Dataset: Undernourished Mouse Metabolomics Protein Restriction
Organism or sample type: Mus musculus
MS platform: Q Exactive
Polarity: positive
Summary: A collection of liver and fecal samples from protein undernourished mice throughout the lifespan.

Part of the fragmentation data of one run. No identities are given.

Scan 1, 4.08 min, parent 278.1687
ProductMz  RelativeIntensity
115.079  1.000
97.068  0.991
125.064  0.207
69.072  0.200
57.036  0.185
120.084  0.154
101.063  0.140
123.084  0.127
55.056  0.118
81.072  0.106

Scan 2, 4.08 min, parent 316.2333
ProductMz  RelativeIntensity
86.099  1.000
157.138  0.440
185.134  0.296
132.106  0.068
69.072  0.052
203.146  0.048

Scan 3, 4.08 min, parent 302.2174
ProductMz  RelativeIntensity
86.099  1.000
143.122  0.758
171.118  0.277
75.058  0.165
132.106  0.114
69.072  0.075

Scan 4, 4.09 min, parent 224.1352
ProductMz  RelativeIntensity
224.135  1.000
93.073  0.687
165.060  0.367
121.068  0.300
79.057  0.242
91.057  0.205
58.067  0.147
119.053  0.102
60.083  0.070
95.052  0.050

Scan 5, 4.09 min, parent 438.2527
ProductMz  RelativeIntensity
147.048  1.000
204.108  0.557
438.252  0.375
72.083  0.297
119.053  0.244
292.210  0.227
86.099  0.096
275.184  0.070
274.199  0.061
70.067  0.052

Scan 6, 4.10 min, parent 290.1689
ProductMz  RelativeIntensity
169.091  1.000
109.068  0.408
227.135  0.407
101.063  0.335
273.142  0.310
127.079  0.305
139.116  0.280
111.048  0.231
123.084  0.204
121.105  0.198

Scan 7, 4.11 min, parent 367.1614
ProductMz  RelativeIntensity
84.083  1.000
367.160  0.176
238.078  0.148
321.154  0.094
349.150  0.065
221.051  0.047
239.062  0.033

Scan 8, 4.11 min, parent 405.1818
ProductMz  RelativeIntensity
167.112  1.000
139.116  0.604
83.052  0.482
242.146  0.443
140.075  0.323
112.079  0.273
69.036  0.248
186.082  0.145
168.071  0.145
158.086  0.078

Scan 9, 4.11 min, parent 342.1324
ProductMz  RelativeIntensity
225.119  1.000
307.094  0.953
70.067  0.623
229.162  0.364
109.032  0.351
227.134  0.335
209.123  0.319
207.108  0.306
189.096  0.247
133.105  0.189

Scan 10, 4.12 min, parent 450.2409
ProductMz  RelativeIntensity
242.146  1.000
167.112  0.948
139.116  0.555
83.052  0.397
140.075  0.328
112.079  0.295
69.036  0.205
168.071  0.146
186.082  0.102
158.086  0.071

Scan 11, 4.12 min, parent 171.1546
ProductMz  RelativeIntensity
72.046  1.000
171.154  0.995
89.074  0.920
83.088  0.355
55.056  0.332
148.981  0.331
89.942  0.220
130.970  0.186
111.084  0.185
125.100  0.132

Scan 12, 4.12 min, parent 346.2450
ProductMz  RelativeIntensity
187.150  1.000
86.099  0.846
215.145  0.574
74.062  0.329
101.074  0.225
142.127  0.139
84.047  0.088
56.051  0.077
143.122  0.075
233.156  0.072

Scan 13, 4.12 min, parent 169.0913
ProductMz  RelativeIntensity
109.068  1.000
81.072  0.578
111.047  0.402
123.084  0.382
127.079  0.175
79.057  0.151
169.091  0.143
69.036  0.104
151.080  0.064
85.067  0.052

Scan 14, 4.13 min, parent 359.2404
ProductMz  RelativeIntensity
86.099  1.000
200.145  0.671
228.141  0.317
155.123  0.205
183.119  0.127
141.106  0.114
87.058  0.082
138.096  0.078
98.027  0.074
132.106  0.064

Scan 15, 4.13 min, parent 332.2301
ProductMz  RelativeIntensity
173.134  1.000
86.099  0.757
201.129  0.405
60.046  0.181
87.058  0.152
128.111  0.087
132.106  0.057
259.197  0.051
203.134  0.041
139.116  0.034

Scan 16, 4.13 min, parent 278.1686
ProductMz  RelativeIntensity
115.079  1.000
97.068  0.919
125.063  0.211
57.035  0.153
69.072  0.149
101.063  0.126
123.084  0.102
109.068  0.095
79.057  0.087
55.056  0.085

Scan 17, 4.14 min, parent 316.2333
ProductMz  RelativeIntensity
86.099  1.000
157.138  0.330
185.134  0.305
203.146  0.088
132.106  0.072
69.072  0.066
121.105  0.037

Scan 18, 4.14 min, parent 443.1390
ProductMz  RelativeIntensity
443.137  1.000
86.099  0.155
70.067  0.143
72.083  0.074
406.794  0.073
313.746  0.071
143.135  0.066
54.930  0.050

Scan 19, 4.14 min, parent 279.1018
ProductMz  RelativeIntensity
120.084  1.000
86.099  0.604
279.101  0.275
149.028  0.144
219.063  0.091
201.052  0.083
166.091  0.054
97.068  0.036
115.079  0.031

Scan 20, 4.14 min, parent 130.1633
ProductMz  RelativeIntensity
130.163  1.000
88.115  0.541
74.026  0.181
87.007  0.161
74.099  0.102
57.072  0.078
84.047  0.063
84.083  0.062
78.001  0.055
89.943  0.041

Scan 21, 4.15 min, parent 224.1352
ProductMz  RelativeIntensity
224.135  1.000
93.073  0.747
165.060  0.389
121.068  0.244
79.057  0.222
91.057  0.189
58.067  0.121
60.083  0.090
119.053  0.072
95.052  0.051

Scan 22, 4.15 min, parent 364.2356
ProductMz  RelativeIntensity
72.083  1.000
171.154  0.399
199.150  0.297
55.056  0.080
166.091  0.058
120.084  0.051
265.162  0.046

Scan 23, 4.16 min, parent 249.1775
ProductMz  RelativeIntensity
195.144  1.000
213.155  0.917
81.072  0.727
67.056  0.487
95.088  0.448
93.073  0.442
167.148  0.416
97.068  0.328
79.057  0.320
149.137  0.303

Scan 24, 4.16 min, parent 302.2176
ProductMz  RelativeIntensity
86.099  1.000
143.122  0.650
171.118  0.277
132.106  0.109
256.124  0.033

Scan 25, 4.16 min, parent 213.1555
ProductMz  RelativeIntensity
109.068  1.000
107.089  0.585
213.154  0.435
97.068  0.376
93.073  0.359
195.145  0.344
81.072  0.270
71.051  0.264
67.056  0.245
55.056  0.242

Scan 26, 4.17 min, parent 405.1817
ProductMz  RelativeIntensity
167.112  1.000
139.116  0.503
83.052  0.467
242.146  0.405
112.079  0.280
140.075  0.274
69.036  0.235
186.082  0.143
168.070  0.138
158.086  0.063

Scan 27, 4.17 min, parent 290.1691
ProductMz  RelativeIntensity
169.091  1.000
109.068  0.462
227.135  0.343
101.063  0.308
111.047  0.287
127.080  0.278
121.105  0.275
273.140  0.260
123.084  0.205
81.072  0.193

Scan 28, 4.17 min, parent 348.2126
ProductMz  RelativeIntensity
169.091  1.000
149.064  0.852
109.068  0.682
242.132  0.406
123.048  0.325
123.084  0.273
331.126  0.267
81.072  0.236
166.077  0.203
313.116  0.188

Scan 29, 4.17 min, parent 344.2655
ProductMz  RelativeIntensity
86.099  1.000
72.083  0.440
185.170  0.308
213.166  0.208
199.186  0.101
227.181  0.075
69.072  0.046
231.177  0.032
55.056  0.031

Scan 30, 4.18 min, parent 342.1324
ProductMz  RelativeIntensity
70.067  1.000
225.119  0.422
307.094  0.396
183.155  0.259
229.162  0.243
86.099  0.207
211.150  0.173
209.124  0.155
207.108  0.102
109.032  0.082

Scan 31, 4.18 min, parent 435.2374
ProductMz  RelativeIntensity
186.129  1.000
72.083  0.797
116.074  0.774
214.125  0.648
107.052  0.537
70.067  0.317
141.106  0.304
320.170  0.291
87.058  0.272
292.174  0.246

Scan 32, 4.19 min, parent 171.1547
ProductMz  RelativeIntensity
72.047  1.000
171.154  0.939
89.074  0.829
111.084  0.559
83.088  0.504
55.056  0.285
125.100  0.281
148.981  0.281
93.073  0.211
86.099  0.207

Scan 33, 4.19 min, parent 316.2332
ProductMz  RelativeIntensity
86.099  1.000
157.138  0.513
185.134  0.293
132.106  0.064

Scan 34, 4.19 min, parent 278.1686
ProductMz  RelativeIntensity
97.068  1.000
115.079  0.986
125.064  0.248
69.072  0.206
57.035  0.172
123.084  0.113
101.063  0.110
243.129  0.107
109.068  0.104
55.056  0.088

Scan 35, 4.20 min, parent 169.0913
ProductMz  RelativeIntensity
109.068  1.000
81.072  0.571
123.084  0.425
111.047  0.298
127.079  0.133
169.092  0.112
79.057  0.106
67.056  0.054
151.080  0.054
95.088  0.051

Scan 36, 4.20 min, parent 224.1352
ProductMz  RelativeIntensity
224.135  1.000
93.073  0.725
165.060  0.436
79.057  0.268
121.068  0.262
91.057  0.171
58.067  0.131
60.083  0.095
119.053  0.092
113.967  0.056

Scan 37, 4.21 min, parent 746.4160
ProductMz  RelativeIntensity
86.099  1.000
72.083  0.200
187.077  0.166
300.164  0.146
102.058  0.133
159.081  0.107
399.235  0.089
84.047  0.089
141.070  0.085
69.072  0.057

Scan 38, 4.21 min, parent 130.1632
ProductMz  RelativeIntensity
130.163  1.000
88.115  0.461
74.026  0.130
74.099  0.109
87.007  0.107
57.072  0.064
84.083  0.051
78.001  0.039
71.931  0.032
89.943  0.032

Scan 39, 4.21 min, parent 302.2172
ProductMz  RelativeIntensity
86.099  1.000
143.122  0.738
171.118  0.330
132.106  0.114
161.101  0.079
91.057  0.044
119.089  0.042
207.107  0.038
285.124  0.036
189.096  0.036

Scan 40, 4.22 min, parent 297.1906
ProductMz  RelativeIntensity
139.054  1.000
297.190  0.874
121.043  0.287
81.072  0.084
67.056  0.064
71.088  0.064
95.063  0.041
71.051  0.038
99.083  0.036
93.047  0.035

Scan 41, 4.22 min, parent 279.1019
ProductMz  RelativeIntensity
279.101  1.000
149.028  0.492
219.063  0.346
201.052  0.331
97.068  0.143
115.079  0.128
120.084  0.051
116.082  0.047
98.071  0.046
125.063  0.039

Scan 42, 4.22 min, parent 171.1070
ProductMz  RelativeIntensity
72.047  1.000
89.074  0.975
111.084  0.743
83.088  0.482
125.100  0.465
55.056  0.398
93.073  0.263
69.072  0.227
107.089  0.205
148.981  0.111

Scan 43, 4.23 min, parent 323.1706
ProductMz  RelativeIntensity
164.075  1.000
182.087  0.896
136.080  0.428
124.079  0.362
81.072  0.051
96.083  0.039

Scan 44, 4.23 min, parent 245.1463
ProductMz  RelativeIntensity
72.083  1.000
245.146  0.601
146.122  0.548
86.099  0.508
121.105  0.381
79.057  0.202
139.116  0.167
93.073  0.164
163.116  0.160
81.072  0.142

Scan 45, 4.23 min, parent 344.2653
ProductMz  RelativeIntensity
86.099  1.000
72.083  0.427
185.170  0.417
213.166  0.387
231.177  0.051
69.072  0.043

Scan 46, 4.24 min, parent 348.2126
ProductMz  RelativeIntensity
169.091  1.000
109.068  0.615
149.064  0.422
81.072  0.251
123.084  0.169
111.047  0.146
123.048  0.117
101.063  0.115
97.067  0.114
313.173  0.107

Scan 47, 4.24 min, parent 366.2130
ProductMz  RelativeIntensity
173.134  1.000
86.099  0.805
120.084  0.532
60.046  0.334
201.130  0.330
207.119  0.254
128.111  0.146
166.091  0.132
87.058  0.111
235.114  0.105

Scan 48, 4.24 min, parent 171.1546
ProductMz  RelativeIntensity
171.154  1.000
72.047  0.990
89.074  0.849
111.084  0.745
83.088  0.556
125.100  0.521
55.056  0.418
148.981  0.321
93.073  0.250
107.089  0.222

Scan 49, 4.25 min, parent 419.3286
ProductMz  RelativeIntensity
149.028  1.000
71.088  0.974
85.104  0.577
57.072  0.558
127.152  0.106
86.099  0.080
292.011  0.070
113.074  0.063
72.083  0.062
68.983  0.060

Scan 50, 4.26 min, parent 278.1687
ProductMz  RelativeIntensity
97.068  1.000
115.079  0.988
125.063  0.358
101.063  0.189
69.072  0.183
55.056  0.179
189.118  0.167
79.056  0.153
143.075  0.113
57.035  0.107

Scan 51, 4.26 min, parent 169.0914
ProductMz  RelativeIntensity
109.068  1.000
81.072  0.523
123.084  0.326
111.047  0.225
169.092  0.094
127.079  0.086
79.057  0.086
151.080  0.049
109.104  0.039
95.089  0.031

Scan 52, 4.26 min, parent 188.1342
ProductMz  RelativeIntensity
111.084  1.000
125.100  0.790
153.096  0.388
83.088  0.299
69.072  0.190
93.073  0.152
171.106  0.113
55.056  0.089
107.089  0.087
149.981  0.058

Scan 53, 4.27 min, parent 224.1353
ProductMz  RelativeIntensity
224.135  1.000
93.073  0.745
165.060  0.365
121.069  0.264
79.057  0.226
91.057  0.210
58.067  0.157
60.083  0.104
119.053  0.080
95.052  0.051

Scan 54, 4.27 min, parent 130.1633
ProductMz  RelativeIntensity
130.163  1.000
88.115  0.539
74.026  0.165
87.007  0.160
74.099  0.130
57.072  0.083
84.083  0.054
89.943  0.052
113.967  0.048
78.001  0.035

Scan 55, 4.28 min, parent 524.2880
ProductMz  RelativeIntensity
86.099  1.000
60.046  0.321
173.134  0.279
341.192  0.232
210.094  0.194
141.070  0.188
228.104  0.156
201.128  0.148
120.085  0.142
70.067  0.142

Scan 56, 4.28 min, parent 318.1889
ProductMz  RelativeIntensity
159.096  1.000
301.164  0.526
132.085  0.508
144.085  0.434
130.069  0.219
170.065  0.169
318.189  0.099
142.070  0.089
86.099  0.088
160.081  0.052

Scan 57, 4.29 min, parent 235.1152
ProductMz  RelativeIntensity
235.115  1.000
86.099  0.625
191.087  0.570
217.104  0.544
147.096  0.313
173.076  0.128
189.108  0.103
161.112  0.099
145.080  0.095
118.068  0.066

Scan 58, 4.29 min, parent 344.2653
ProductMz  RelativeIntensity
86.099  1.000
72.083  0.784
185.170  0.531
213.166  0.479
245.193  0.085
55.056  0.066
132.106  0.033

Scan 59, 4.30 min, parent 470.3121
ProductMz  RelativeIntensity
70.067  1.000
229.161  0.925
143.122  0.234
86.099  0.210
171.118  0.147
300.200  0.086
242.157  0.049

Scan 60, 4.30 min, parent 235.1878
ProductMz  RelativeIntensity
191.087  1.000
86.099  0.989
217.104  0.871
147.096  0.474
173.076  0.242
189.108  0.209
235.188  0.184
161.112  0.174
145.080  0.140
118.069  0.110

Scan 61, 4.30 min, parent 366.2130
ProductMz  RelativeIntensity
173.134  1.000
86.099  0.708
120.084  0.382
201.129  0.353
60.046  0.211
87.058  0.201
166.091  0.164
207.119  0.139
128.111  0.087
235.114  0.053

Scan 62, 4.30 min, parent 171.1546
ProductMz  RelativeIntensity
171.154  1.000
89.074  0.922
72.047  0.869
111.084  0.684
125.100  0.540
83.088  0.537
55.056  0.438
93.073  0.247
148.982  0.231
107.089  0.228

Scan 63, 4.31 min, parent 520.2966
ProductMz  RelativeIntensity
86.099  1.000
173.134  0.316
201.130  0.218
320.172  0.173
150.063  0.112
207.086  0.084
69.072  0.074
272.136  0.064
60.046  0.061
87.058  0.057

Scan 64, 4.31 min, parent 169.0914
ProductMz  RelativeIntensity
109.068  1.000
81.072  0.480
123.084  0.378
111.047  0.177
79.057  0.147
169.091  0.060
127.079  0.046
141.143  0.044
109.104  0.043
69.036  0.035

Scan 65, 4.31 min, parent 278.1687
ProductMz  RelativeIntensity
97.068  1.000
115.079  0.794
125.063  0.343
101.063  0.194
69.072  0.150
143.075  0.136
55.056  0.119
157.070  0.115
185.066  0.111
57.035  0.103

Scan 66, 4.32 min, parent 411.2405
ProductMz  RelativeIntensity
180.107  1.000
138.095  0.589
274.152  0.461
107.052  0.304
168.107  0.154
108.084  0.138
305.195  0.078
120.084  0.055
411.239  0.051
162.096  0.040

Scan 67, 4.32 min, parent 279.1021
ProductMz  RelativeIntensity
279.101  1.000
149.028  0.667
219.063  0.436
201.052  0.309
120.084  0.129
97.068  0.093
115.079  0.088
72.083  0.070
180.107  0.070
173.056  0.063

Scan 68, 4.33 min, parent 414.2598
ProductMz  RelativeIntensity
182.123  1.000
122.100  0.933
308.214  0.548
307.210  0.472
107.052  0.469
414.259  0.415
183.127  0.395
123.104  0.279
247.187  0.188
248.191  0.186

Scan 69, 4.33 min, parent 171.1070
ProductMz  RelativeIntensity
72.047  1.000
89.074  0.868
111.084  0.776
125.100  0.514
83.088  0.504
55.056  0.434
93.073  0.282
69.072  0.214
107.089  0.177
153.096  0.125

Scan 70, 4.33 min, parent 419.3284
ProductMz  RelativeIntensity
71.088  1.000
149.028  0.927
85.104  0.504
57.072  0.439
86.099  0.072
300.044  0.056

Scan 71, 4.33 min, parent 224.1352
ProductMz  RelativeIntensity
224.135  1.000
93.073  0.696
165.060  0.401
121.068  0.240
79.057  0.236
91.057  0.197
58.067  0.135
126.026  0.104
119.052  0.066
60.083  0.062

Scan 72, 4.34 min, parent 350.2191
ProductMz  RelativeIntensity
86.099  1.000
120.084  0.645
157.138  0.623
185.134  0.288
191.124  0.168
181.091  0.133
166.091  0.130
199.102  0.120
135.084  0.092
131.074  0.079

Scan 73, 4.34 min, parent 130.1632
ProductMz  RelativeIntensity
130.163  1.000
88.115  0.463
74.026  0.152
87.007  0.113
74.099  0.103
57.072  0.069
84.083  0.056
113.967  0.040
89.942  0.039
71.932  0.034

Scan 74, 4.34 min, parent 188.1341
ProductMz  RelativeIntensity
111.084  1.000
125.100  0.777
153.096  0.357
93.073  0.176
83.088  0.173
171.106  0.152
69.072  0.100
55.056  0.098
107.089  0.068
160.963  0.049

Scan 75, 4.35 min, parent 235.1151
ProductMz  RelativeIntensity
86.099  1.000
235.115  0.190
217.104  0.131
191.087  0.118
58.067  0.057
147.096  0.046
173.076  0.031

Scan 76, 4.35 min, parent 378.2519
ProductMz  RelativeIntensity
86.099  1.000
72.083  0.517
185.170  0.451
213.166  0.294
120.084  0.075
166.091  0.054
110.075  0.052
221.160  0.051
69.072  0.050
55.056  0.043

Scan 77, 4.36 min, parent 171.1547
ProductMz  RelativeIntensity
171.154  1.000
72.047  0.990
89.074  0.822
111.084  0.790
125.100  0.590
83.088  0.523
55.056  0.407
148.981  0.262
93.073  0.259
69.072  0.252

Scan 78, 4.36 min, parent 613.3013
ProductMz  RelativeIntensity
462.281  1.000
126.026  0.603
480.291  0.519
498.304  0.414
337.262  0.400
209.139  0.233
516.315  0.164
319.252  0.162
227.151  0.133
211.154  0.125

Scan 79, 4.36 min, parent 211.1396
ProductMz  RelativeIntensity
97.068  1.000
211.139  0.288
81.072  0.214
55.020  0.213
193.129  0.170
81.036  0.134
83.052  0.124
93.073  0.117
79.057  0.117
133.105  0.114

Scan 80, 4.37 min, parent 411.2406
ProductMz  RelativeIntensity
180.107  1.000
138.096  0.298
274.152  0.200
107.052  0.169
305.195  0.088
168.107  0.077
108.084  0.067
120.084  0.060
411.240  0.053
162.096  0.036

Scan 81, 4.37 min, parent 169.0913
ProductMz  RelativeIntensity
109.068  1.000
81.072  0.550
123.084  0.411
111.048  0.228
79.057  0.160
169.091  0.078
95.088  0.056
109.105  0.052
127.079  0.047
83.088  0.041

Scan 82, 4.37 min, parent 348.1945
ProductMz  RelativeIntensity
223.176  1.000
348.194  0.693
205.165  0.311
107.089  0.264
137.100  0.256
71.051  0.252
109.105  0.216
125.100  0.194
126.026  0.180
95.088  0.163

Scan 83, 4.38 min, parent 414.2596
ProductMz  RelativeIntensity
122.100  1.000
182.124  0.998
307.210  0.619
107.052  0.521
183.127  0.521
308.214  0.501
123.103  0.333
414.259  0.244
181.111  0.229
120.084  0.225

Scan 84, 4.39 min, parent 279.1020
ProductMz  RelativeIntensity
279.102  1.000
149.028  0.566
219.063  0.438
201.053  0.352
120.084  0.087
173.057  0.077
86.099  0.049
97.068  0.034
205.092  0.030
215.134  0.030

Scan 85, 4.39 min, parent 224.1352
ProductMz  RelativeIntensity
224.135  1.000
93.073  0.725
165.060  0.400
121.069  0.245
79.057  0.236
91.057  0.213
58.067  0.141
60.083  0.085
126.025  0.080
119.053  0.071

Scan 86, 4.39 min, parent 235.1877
ProductMz  RelativeIntensity
86.099  1.000
235.188  0.160
141.059  0.148
95.052  0.065
55.020  0.062
123.048  0.053
107.052  0.043
58.067  0.043
129.059  0.036

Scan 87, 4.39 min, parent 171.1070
ProductMz  RelativeIntensity
72.047  1.000
89.074  0.816
111.084  0.810
83.088  0.604
125.100  0.547
55.056  0.446
93.073  0.240
107.089  0.229
69.072  0.222
153.096  0.156

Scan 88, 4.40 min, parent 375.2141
ProductMz  RelativeIntensity
132.085  1.000
244.115  0.606
216.120  0.603
85.042  0.385
187.092  0.362
159.097  0.336
169.081  0.210
170.065  0.208
199.092  0.118
171.097  0.113

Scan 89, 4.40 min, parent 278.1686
ProductMz  RelativeIntensity
215.134  1.000
197.123  0.553
97.068  0.454
115.079  0.442
133.105  0.257
101.063  0.219
225.119  0.181
97.104  0.179
55.056  0.152
125.100  0.140

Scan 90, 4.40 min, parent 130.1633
ProductMz  RelativeIntensity
130.163  1.000
88.115  0.510
87.007  0.272
74.026  0.149
74.099  0.118
57.072  0.092
84.083  0.052
89.942  0.049
84.047  0.042
78.001  0.038

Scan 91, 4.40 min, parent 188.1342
ProductMz  RelativeIntensity
111.084  1.000
125.100  0.904
153.095  0.414
83.088  0.319
69.072  0.200
93.073  0.181
171.107  0.165
55.056  0.152
107.088  0.109
64.091  0.050

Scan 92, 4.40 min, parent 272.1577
ProductMz  RelativeIntensity
111.047  1.000
255.130  0.513
167.112  0.374
209.124  0.176
109.068  0.125
237.119  0.117
219.107  0.116
121.105  0.114
139.116  0.107
191.113  0.093

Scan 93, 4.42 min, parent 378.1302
ProductMz  RelativeIntensity
120.084  1.000
163.044  0.751
72.083  0.587
86.099  0.445
181.055  0.437
219.156  0.253
189.061  0.196
135.048  0.184
147.048  0.158
343.091  0.147

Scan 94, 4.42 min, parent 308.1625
ProductMz  RelativeIntensity
126.026  1.000
308.161  0.601
81.072  0.501
155.075  0.282
123.120  0.271
95.088  0.258
165.132  0.233
69.072  0.221
147.122  0.185
109.068  0.183

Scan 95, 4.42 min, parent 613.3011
ProductMz  RelativeIntensity
462.281  1.000
126.026  0.675
480.293  0.570
498.304  0.443
337.263  0.310
209.139  0.192
516.312  0.189
319.251  0.186
199.154  0.180
157.106  0.132

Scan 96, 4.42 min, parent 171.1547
ProductMz  RelativeIntensity
72.047  1.000
171.154  0.893
89.074  0.822
111.084  0.784
83.088  0.526
125.100  0.491
55.056  0.432
148.981  0.323
107.089  0.228
93.073  0.213

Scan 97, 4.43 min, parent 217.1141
ProductMz  RelativeIntensity
111.047  1.000
173.086  0.957
155.075  0.908
217.114  0.866
83.052  0.550
55.056  0.321
101.063  0.208
89.062  0.205
129.058  0.137
127.079  0.131

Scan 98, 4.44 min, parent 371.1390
ProductMz  RelativeIntensity
166.091  1.000
148.080  0.216
291.179  0.176
106.068  0.092
273.168  0.042
120.084  0.037

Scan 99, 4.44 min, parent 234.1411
ProductMz  RelativeIntensity
217.114  1.000
173.086  0.516
111.047  0.454
155.075  0.393
83.052  0.161
199.102  0.115
55.056  0.114
101.063  0.088
89.062  0.064
129.059  0.039

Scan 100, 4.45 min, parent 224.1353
ProductMz  RelativeIntensity
224.135  1.000
93.073  0.666
165.060  0.385
121.068  0.231
79.057  0.214
91.057  0.156
58.067  0.124
119.053  0.080
60.083  0.075
113.967  0.052

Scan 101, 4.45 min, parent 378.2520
ProductMz  RelativeIntensity
72.083  1.000
120.084  0.855
86.099  0.808
163.044  0.530
185.171  0.433
181.055  0.371
219.156  0.331
213.166  0.273
147.048  0.171
189.060  0.167

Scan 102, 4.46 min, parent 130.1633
ProductMz  RelativeIntensity
130.163  1.000
88.115  0.486
87.007  0.143
74.026  0.134
57.072  0.107
74.099  0.084
84.083  0.045
85.067  0.039
89.943  0.039
78.001  0.037

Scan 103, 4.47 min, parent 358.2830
ProductMz  RelativeIntensity
86.099  1.000
199.187  0.239
227.182  0.196
137.064  0.068
245.193  0.057
69.072  0.042
269.198  0.030

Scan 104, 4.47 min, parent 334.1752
ProductMz  RelativeIntensity
281.125  1.000
133.069  0.705
107.052  0.598
145.069  0.255
187.081  0.220
205.092  0.204
263.114  0.145
161.064  0.122
179.076  0.089
105.073  0.062

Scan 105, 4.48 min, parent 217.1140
ProductMz  RelativeIntensity
173.086  1.000
155.075  0.929
217.113  0.910
111.047  0.852
83.052  0.459
55.056  0.310
101.063  0.212
89.062  0.160
129.059  0.158
199.103  0.130

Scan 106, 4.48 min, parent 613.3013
ProductMz  RelativeIntensity
462.281  1.000
126.026  0.820
480.292  0.543
498.303  0.542
337.262  0.364
209.139  0.306
319.252  0.242
199.154  0.197
157.106  0.195
516.313  0.194

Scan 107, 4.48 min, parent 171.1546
ProductMz  RelativeIntensity
72.047  1.000
89.074  0.985
171.154  0.892
111.084  0.446
83.088  0.427
55.056  0.334
148.982  0.249
125.100  0.240
130.970  0.129
93.073  0.126

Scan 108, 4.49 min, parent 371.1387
ProductMz  RelativeIntensity
166.091  1.000
148.080  0.228
291.179  0.177
106.068  0.088
273.168  0.043

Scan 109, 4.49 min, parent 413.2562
ProductMz  RelativeIntensity
182.123  1.000
122.100  0.815
307.211  0.698
107.052  0.236
247.188  0.224
164.112  0.131
413.255  0.123
83.088  0.088
126.095  0.068
277.043  0.061

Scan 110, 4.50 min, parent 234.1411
ProductMz  RelativeIntensity
217.113  1.000
173.086  0.494
155.075  0.432
111.047  0.396
55.056  0.151
83.052  0.123
101.063  0.111
199.102  0.073
89.063  0.064
149.825  0.064

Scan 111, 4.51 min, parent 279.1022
ProductMz  RelativeIntensity
279.102  1.000
149.028  0.582
219.063  0.375
201.052  0.283
173.056  0.057
204.050  0.028
201.082  0.027
129.862  0.021
95.052  0.021
67.056  0.021

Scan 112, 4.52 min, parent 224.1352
ProductMz  RelativeIntensity
224.135  1.000
93.073  0.681
165.060  0.390
121.068  0.210
79.057  0.204
58.067  0.149
91.057  0.148
60.083  0.092
119.053  0.062
95.052  0.058

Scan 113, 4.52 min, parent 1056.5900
ProductMz  RelativeIntensity
70.067  1.000
155.086  0.525
284.132  0.423
127.090  0.241
86.099  0.222
72.083  0.208
102.058  0.116
843.469  0.091
397.220  0.080
256.137  0.079

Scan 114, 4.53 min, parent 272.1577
ProductMz  RelativeIntensity
111.047  1.000
167.112  0.533
255.130  0.439
209.125  0.147
123.120  0.137
121.105  0.100
237.119  0.099
109.068  0.097
139.116  0.088
81.072  0.075

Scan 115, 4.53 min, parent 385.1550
ProductMz  RelativeIntensity
180.107  1.000
303.179  0.393
124.080  0.249
138.095  0.088
120.084  0.055
96.084  0.041
121.092  0.033

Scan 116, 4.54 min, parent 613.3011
ProductMz  RelativeIntensity
462.281  1.000
126.026  0.643
480.291  0.562
498.304  0.439
337.262  0.287
209.139  0.218
319.252  0.195
516.317  0.178
227.150  0.159
81.072  0.107

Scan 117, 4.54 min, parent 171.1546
ProductMz  RelativeIntensity
72.047  1.000
171.154  0.882
89.074  0.802
83.088  0.377
111.084  0.266
55.056  0.236
148.981  0.218
89.943  0.152
125.100  0.150
130.970  0.126

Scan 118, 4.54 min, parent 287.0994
ProductMz  RelativeIntensity
167.039  1.000
287.098  0.967
147.048  0.522
119.053  0.236
121.069  0.105
91.057  0.077
115.079  0.061
111.047  0.060
107.052  0.055
64.909  0.051
